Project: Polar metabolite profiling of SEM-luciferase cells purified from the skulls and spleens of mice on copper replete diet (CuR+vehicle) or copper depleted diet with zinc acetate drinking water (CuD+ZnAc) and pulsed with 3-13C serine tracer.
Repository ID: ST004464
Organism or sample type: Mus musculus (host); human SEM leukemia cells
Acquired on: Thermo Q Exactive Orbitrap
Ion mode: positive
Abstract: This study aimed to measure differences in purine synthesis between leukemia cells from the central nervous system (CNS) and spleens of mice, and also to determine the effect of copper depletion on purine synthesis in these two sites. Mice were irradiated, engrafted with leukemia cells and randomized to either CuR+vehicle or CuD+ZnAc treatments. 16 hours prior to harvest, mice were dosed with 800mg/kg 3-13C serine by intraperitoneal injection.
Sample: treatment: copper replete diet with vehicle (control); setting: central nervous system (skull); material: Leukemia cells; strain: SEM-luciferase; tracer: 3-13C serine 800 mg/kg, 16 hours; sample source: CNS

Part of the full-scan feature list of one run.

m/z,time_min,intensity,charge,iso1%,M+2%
184.169,0.45,7.5e4,-,-,-
196.132,0.47,9.8e4,-,-,-
132.101,0.47,9.3e4,-,-,-
225.193,0.47,8.6e4,-,-,-
502.213,0.47,8.1e4,-,-,-
340.866,0.48,1.2e5,-,-,-
762.560,0.48,1.2e5,-,-,-
476.277,0.48,9.8e4,-,-,-
313.106,0.48,9.0e4,-,-,-
261.061,0.48,8.4e4,-,-,-
144.065,0.48,8.3e4,-,-,-
328.161,0.48,7.9e4,-,-,-
313.273,0.50,2.0e5,-,-,-
290.874,0.50,1.6e5,-,-,-
162.091,0.50,1.2e5,-,-,-
180.174,0.50,1.0e5,-,-,-
377.307,0.50,9.7e4,-,-,-
765.545,0.50,9.6e4,-,-,-
208.131,0.50,9.1e4,-,-,-
78.834,0.50,8.4e4,-,-,-
129.065,0.54,1.1e5,-,-,-
483.379,0.54,9.7e4,-,-,-
210.194,0.54,9.4e4,-,-,-
411.336,0.54,9.2e4,-,-,-
298.116,0.54,9.2e4,-,-,-
283.181,0.54,8.4e4,-,-,-
149.059,0.54,8.0e4,-,-,-
318.177,0.54,7.4e4,-,-,-
164.143,0.56,1.1e5,-,-,-
234.181,0.56,1.0e5,-,-,-
301.129,0.56,9.9e4,-,-,-
188.127,0.56,7.9e4,-,-,-
433.306,0.58,7.9e4,-,-,-
647.482,0.60,2.1e5,-,-,-
72.162,0.60,1.1e5,-,-,-
312.114,0.60,1.1e5,-,-,-
258.199,0.60,1.0e5,-,-,-
272.214,0.60,8.8e4,-,-,-
80.166,0.60,8.5e4,-,-,-
814.431,0.62,1.1e5,-,-,-
216.156,0.62,1.0e5,-,-,-
284.212,0.62,9.8e4,-,-,-
492.375,0.62,9.2e4,-,-,-
452.220,0.62,8.9e4,-,-,-
137.096,0.62,8.6e4,-,-,-
98.071,0.66,7.1e5,-,-,-
278.238,0.66,2.6e5,-,-,-
147.080,0.66,9.0e4,-,-,-
86.060,0.66,8.8e4,-,-,-
103.086,0.68,3.5e5,-,-,-
126.102,0.68,2.3e5,-,-,-
119.081,0.68,2.0e5,-,-,-
127.086,0.68,1.2e5,-,-,-
115.050,0.68,1.0e5,-,-,-
368.149,0.68,9.7e4,-,-,-
680.400,0.70,1.1e5,-,-,-
278.111,0.70,1.0e5,-,-,-
173.136,0.72,9.9e4,-,-,-
221.014,0.72,9.9e4,-,-,-
196.132,0.72,9.3e4,-,-,-
386.307,0.72,9.0e4,-,-,-
332.317,0.72,8.6e4,-,-,-
174.112,0.72,7.7e4,-,-,-
80.166,0.72,7.7e4,-,-,-
647.380,0.74,1.8e5,-,-,-
152.106,0.74,1.0e5,-,-,-
102.091,0.74,1.0e5,-,-,-
139.987,0.74,9.3e4,-,-,-
228.155,0.76,1.1e5,-,-,-
154.122,0.76,1.0e5,-,-,-
186.112,0.76,8.3e4,-,-,-
152.034,0.78,7.7e4,-,-,-
702.503,0.80,1.0e5,-,-,-
651.438,0.80,9.7e4,-,-,-
105.042,0.82,7.1e4,-,-,-
124.112,0.84,9.6e4,-,-,-
465.348,0.86,1.1e5,-,-,-
538.161,0.86,1.0e5,-,-,-
517.321,0.86,1.0e5,-,-,-
208.131,0.86,8.0e4,-,-,-
250.886,0.88,2.4e5,-,-,-
309.215,0.88,9.9e4,-,-,-
89.071,0.88,9.1e4,-,-,-
374.344,0.88,8.9e4,-,-,-
439.357,0.89,1.1e5,-,-,-
272.214,0.89,1.0e5,-,-,-
382.323,0.89,9.5e4,-,-,-
416.326,0.89,8.8e4,-,-,-
522.218,0.91,1.1e5,-,-,-
449.341,0.93,1.1e5,-,-,-
314.184,0.93,1.1e5,-,-,-
168.065,0.93,9.0e4,-,-,-
326.291,0.93,8.4e4,-,-,-
140.081,0.95,8.3e5,-,-,-
137.082,0.95,7.5e5,-,-,-
136.086,0.95,6.5e5,-,-,-
154.097,0.95,6.1e5,-,-,-
97.076,0.95,4.9e5,-,-,-
163.097,0.95,4.8e5,-,-,-
179.092,0.95,4.2e5,-,-,-
151.097,0.95,4.1e5,-,-,-
125.082,0.95,4.0e5,-,-,-
152.081,0.95,3.7e5,-,-,-
175.097,0.95,3.7e5,-,-,-
166.097,0.95,3.6e5,-,-,-
149.081,0.95,3.3e5,-,-,-
110.071,0.95,2.8e5,-,-,-
150.102,0.95,2.6e5,-,-,-
117.065,0.95,2.5e5,-,-,-
138.066,0.95,2.5e5,-,-,-
156.076,0.95,2.4e5,-,-,-
170.092,0.95,2.3e5,-,-,-
139.086,0.95,2.1e5,-,-,-
127.086,0.95,2.0e5,-,-,-
143.081,0.95,1.4e5,-,-,-
230.135,0.95,1.3e5,-,-,-
87.055,0.95,1.2e5,-,-,-
99.091,0.95,1.1e5,-,-,-
151.086,0.95,1.1e5,-,-,-
213.158,0.95,1.1e5,-,-,-
129.102,0.95,1.0e5,-,-,-
298.116,0.95,1.0e5,-,-,-
460.393,0.95,1.0e5,-,-,-
213.096,0.95,1.0e5,-,-,-
129.065,0.95,9.8e4,-,-,-
186.075,0.95,9.0e4,-,-,-
98.071,0.97,8.1e5,-,-,-
99.055,0.97,9.9e4,-,-,-
483.379,0.99,1.2e5,-,-,-
196.132,0.99,9.9e4,-,-,-
196.096,1.01,1.0e5,-,-,-
272.178,1.01,8.4e4,-,-,-
286.088,1.03,1.1e5,-,-,-
282.269,1.03,9.3e4,-,-,-
188.127,1.03,8.5e4,-,-,-
571.427,1.05,1.1e5,-,-,-
280.181,1.05,8.0e4,-,-,-
125.090,1.07,3.9e5,-,-,-
504.330,1.07,3.9e5,-,-,-
517.322,1.07,3.1e5,-,-,-
408.286,1.07,2.8e5,-,-,-
600.433,1.07,1.6e5,-,-,-
429.363,1.07,1.4e5,-,-,-
796.510,1.07,1.3e5,-,-,-
432.255,1.07,1.3e5,-,-,-
377.307,1.07,1.2e5,-,-,-
283.181,1.07,1.1e5,-,-,-
156.990,1.07,1.0e5,-,-,-
538.160,1.07,8.8e4,-,-,-
132.101,1.07,8.7e4,-,-,-
398.154,1.07,8.4e4,-,-,-
354.211,1.09,1.2e5,-,-,-
266.144,1.09,1.2e5,-,-,-
460.243,1.09,1.2e5,-,-,-
427.401,1.09,1.1e5,-,-,-
144.065,1.09,1.0e5,-,-,-
386.307,1.09,9.8e4,-,-,-
502.214,1.09,9.6e4,-,-,-
229.175,1.09,9.4e4,-,-,-
473.314,1.09,8.6e4,-,-,-
115.050,1.09,8.5e4,-,-,-
119.081,1.11,3.2e5,-,-,-
301.129,1.11,1.5e5,-,-,-
219.054,1.11,9.5e4,-,-,-
753.376,1.11,9.3e4,-,-,-
383.380,1.11,9.0e4,-,-,-
102.091,1.13,9.6e4,-,-,-
313.106,1.13,9.3e4,-,-,-
397.180,1.13,8.0e4,-,-,-
123.091,1.15,1.4e5,-,-,-
86.060,1.15,1.1e5,-,-,-
163.075,1.15,9.9e4,-,-,-
328.162,1.15,9.7e4,-,-,-
196.132,1.15,8.7e4,-,-,-
184.919,1.17,1.6e5,-,-,-
243.201,1.17,1.1e5,-,-,-
240.176,1.17,1.0e5,-,-,-
527.401,1.17,9.9e4,-,-,-
758.538,1.17,9.7e4,-,-,-
254.115,1.17,8.9e4,-,-,-
387.117,1.17,8.8e4,-,-,-
146.925,1.19,1.9e5,-,-,-
411.355,1.19,1.7e5,-,-,-
732.519,1.19,1.1e5,-,-,-
216.156,1.19,9.0e4,-,-,-
99.091,1.21,1.4e5,-,-,-
784.552,1.21,1.0e5,-,-,-
150.112,1.23,9.6e4,-,-,-
502.213,1.23,8.4e4,-,-,-
125.107,1.26,1.2e5,-,-,-
376.299,1.26,1.1e5,-,-,-
175.097,1.26,1.0e5,-,-,-
416.326,1.26,9.8e4,-,-,-
173.136,1.26,9.4e4,-,-,-
275.223,1.26,8.9e4,-,-,-
250.171,1.28,4.6e5,-,-,-
343.115,1.28,1.1e5,-,-,-
135.080,1.28,1.1e5,-,-,-
346.242,1.28,1.1e5,-,-,-
222.109,1.28,1.0e5,-,-,-
228.155,1.28,9.8e4,-,-,-
411.133,1.28,9.3e4,-,-,-
136.075,1.28,9.3e4,-,-,-
796.589,1.32,9.2e4,-,-,-
196.096,1.34,1.3e5,-,-,-
548.194,1.34,1.2e5,-,-,-
270.235,1.34,1.1e5,-,-,-
164.143,1.34,1.0e5,-,-,-
312.114,1.34,9.2e4,-,-,-
372.219,1.34,9.1e4,-,-,-
433.365,1.34,8.1e4,-,-,-
234.181,1.36,1.1e5,-,-,-
300.253,1.36,1.0e5,-,-,-
169.169,1.36,8.9e4,-,-,-
252.153,1.36,8.7e4,-,-,-
647.380,1.38,1.8e5,1,47,-
724.455,1.38,9.6e4,-,-,-
299.150,1.38,9.5e4,-,-,-
198.112,1.38,8.9e4,-,-,-
180.174,1.38,7.8e4,-,-,-
177.113,1.40,1.1e5,-,-,-
152.106,1.40,1.0e5,-,-,-
259.080,1.40,9.8e4,-,-,-
421.313,1.42,1.4e5,-,-,-
117.065,1.42,1.3e5,-,-,-
517.322,1.42,1.3e5,-,-,-
343.279,1.42,1.1e5,-,-,-
186.112,1.44,8.8e4,-,-,-
139.086,1.46,9.2e4,-,-,-
370.149,1.46,9.1e4,-,-,-
170.153,1.46,8.1e4,-,-,-
234.072,1.48,2.0e5,-,-,-
334.281,1.48,1.2e5,-,-,-
277.190,1.48,9.6e4,-,-,-
386.143,1.48,9.3e4,-,-,-
238.175,1.48,9.3e4,-,-,-
357.130,1.50,3.5e5,-,-,-
326.364,1.50,2.5e5,-,-,-
435.194,1.50,1.6e5,-,-,-
214.251,1.50,1.3e5,-,-,-
175.097,1.50,1.2e5,-,-,-
266.144,1.50,1.1e5,-,-,-
392.294,1.50,1.1e5,-,-,-
360.346,1.50,1.1e5,-,-,-
216.976,1.50,1.0e5,-,-,-
193.143,1.50,8.8e4,-,-,-
124.112,1.50,8.5e4,-,-,-
156.990,1.50,8.0e4,-,-,-
170.092,1.52,1.4e5,-,-,-
123.066,1.52,1.2e5,-,-,-
193.108,1.52,1.1e5,-,-,-
354.175,1.52,1.0e5,-,-,-
190.108,1.52,9.9e4,-,-,-
234.913,1.54,4.6e5,-,-,-
168.945,1.54,3.5e5,-,-,-
298.335,1.54,2.2e5,-,-,-
385.159,1.54,2.1e5,-,-,-
397.118,1.54,8.6e4,-,-,-
371.143,1.56,3.9e5,-,-,-
138.102,1.56,2.0e5,-,-,-
368.406,1.56,1.1e5,-,-,-
448.207,1.56,1.1e5,-,-,-
210.194,1.56,9.9e4,-,-,-
144.113,1.56,9.5e4,-,-,-
373.102,1.56,9.1e4,-,-,-
421.210,1.56,8.3e4,-,-,-
296.247,1.58,1.2e5,-,-,-
143.081,1.58,1.1e5,-,-,-
188.127,1.58,1.0e5,-,-,-
382.323,1.58,9.8e4,-,-,-
278.111,1.58,9.6e4,-,-,-
154.086,1.58,9.5e4,-,-,-
102.091,1.58,9.4e4,-,-,-
286.088,1.58,8.9e4,-,-,-
162.091,1.60,9.1e4,-,-,-
130.086,1.60,7.9e4,-,-,-
675.642,1.65,3.4e5,1,48,-
87.055,1.65,1.4e5,-,-,-
766.539,1.67,5.0e5,-,-,-
840.545,1.69,7.8e5,1,67,-
577.484,1.69,4.7e5,1,43,-
771.483,1.69,2.5e5,-,-,-
786.494,1.69,2.4e5,-,-,-
834.495,1.69,2.3e5,-,-,-
863.533,1.69,1.7e5,-,-,-
902.547,1.71,8.8e5,1,47,-
836.516,1.71,8.7e5,1,62,-
887.535,1.71,8.6e5,1,65,28
814.528,1.71,8.2e5,1,58,-
838.529,1.71,7.4e5,1,52,-
880.561,1.71,4.4e5,1,54,-
603.499,1.71,3.9e5,-,-,-
625.485,1.71,3.4e5,-,-,-
810.494,1.71,3.2e5,1,59,-
885.519,1.71,3.1e5,1,66,-
605.515,1.71,2.9e5,-,-,-
932.593,1.71,2.9e5,-,-,-
907.503,1.71,2.4e5,-,-,-
918.344,1.71,2.3e5,-,-,-
876.531,1.71,2.0e5,-,-,-
312.264,1.71,1.2e5,-,-,-
762.498,1.73,3.6e5,-,-,-
885.338,1.73,3.1e5,-,-,-
776.524,1.73,2.2e5,-,-,-
826.528,1.73,2.2e5,-,-,-
902.366,1.75,5.8e5,1,64,-
930.398,1.75,4.1e5,1,64,-
943.395,1.75,3.6e5,1,57,-
750.510,1.77,8.6e5,-,-,-
740.489,1.77,8.2e5,1,57,-
103.086,1.77,7.1e5,-,-,-
772.552,1.77,6.8e5,-,-,-
674.254,1.77,5.4e5,-,-,-
165.113,1.77,5.0e5,-,-,-
719.312,1.77,4.7e5,-,-,-
775.608,1.77,3.6e5,-,-,-
805.524,1.77,3.0e5,-,-,-
781.561,1.77,3.0e5,-,-,-
719.507,1.77,2.8e5,-,-,-
882.574,1.77,2.8e5,-,-,-
702.505,1.77,2.4e5,-,-,-
691.280,1.77,2.1e5,-,-,-
87.062,1.77,2.0e5,-,-,-
764.489,1.79,5.4e5,-,-,-
538.485,1.79,4.1e5,-,-,-
541.083,1.79,3.4e5,-,-,-
90.176,1.79,2.6e5,-,-,-
676.269,1.79,2.5e5,-,-,-
695.326,1.79,2.2e5,-,-,-
682.330,1.79,1.8e5,-,-,-
858.571,1.81,8.7e5,1,57,-
770.571,1.81,8.7e5,1,36,-
774.568,1.81,7.3e5,1,54,-
87.398,1.81,7.1e5,-,-,-
754.538,1.81,6.6e5,-,-,-
90.066,1.81,6.6e5,-,-,-
856.554,1.81,6.3e5,1,58,-
483.034,1.81,5.6e5,-,-,-
87.623,1.81,5.5e5,-,-,-
860.586,1.81,5.4e5,-,-,-
731.572,1.81,5.3e5,-,-,-
86.951,1.81,5.1e5,-,-,-
84.285,1.81,4.9e5,-,-,-
84.618,1.81,4.7e5,-,-,-
87.511,1.81,4.7e5,-,-,-
794.536,1.81,4.3e5,-,-,-
90.064,1.81,4.3e5,-,-,-
720.555,1.81,4.1e5,-,-,-
86.950,1.81,3.9e5,-,-,-
87.175,1.81,3.9e5,-,-,-
84.283,1.81,3.8e5,-,-,-
81.394,1.81,3.7e5,-,-,-
716.489,1.81,3.7e5,-,-,-
844.623,1.81,3.6e5,-,-,-
87.509,1.81,3.6e5,-,-,-
90.177,1.81,3.2e5,-,-,-
89.842,1.81,3.2e5,-,-,-
864.618,1.81,3.1e5,-,-,-
443.279,1.81,3.0e5,-,-,-
81.392,1.81,3.0e5,-,-,-
87.622,1.81,3.0e5,-,-,-
800.583,1.81,2.6e5,-,-,-
87.735,1.81,2.6e5,-,-,-
429.264,1.81,2.5e5,-,-,-
87.063,1.81,2.3e5,-,-,-
718.541,1.83,9.5e5,1,55,-
128.118,1.83,8.6e5,-,-,-
767.508,1.83,8.5e5,-,-,-
126.102,1.83,7.8e5,-,-,-
862.599,1.83,7.3e5,-,-,-
774.604,1.83,5.8e5,-,-,-
84.620,1.83,5.7e5,-,-,-
184.072,1.83,5.7e5,-,-,-
332.317,1.83,5.6e5,-,-,-
792.522,1.83,5.6e5,-,-,-
854.539,1.83,5.4e5,1,73,-
796.552,1.83,5.2e5,1,68,-
151.097,1.83,4.6e5,-,-,-
780.558,1.83,4.5e5,-,-,-
822.474,1.83,4.4e5,-,-,-
442.256,1.83,3.6e5,-,-,-
154.097,1.83,3.2e5,-,-,-
767.542,1.83,3.1e5,-,-,-
728.524,1.83,3.1e5,-,-,-
614.449,1.83,3.0e5,-,-,-
267.188,1.83,2.9e5,-,-,-
89.840,1.83,2.5e5,-,-,-
78.173,1.83,2.4e5,-,-,-
441.762,1.83,2.3e5,-,-,-
458.281,1.83,2.2e5,-,-,-
87.287,1.83,2.0e5,-,-,-
822.604,1.83,1.9e5,-,-,-
748.547,1.83,1.9e5,-,-,-
813.649,1.85,7.0e5,1,46,-
474.982,1.85,5.1e5,-,-,-
818.606,1.85,4.4e5,-,-,-
466.146,1.85,4.2e5,-,-,-
255.116,1.85,3.6e5,-,-,-
700.539,1.85,2.7e5,-,-,-
734.420,1.87,8.4e5,1,49,-
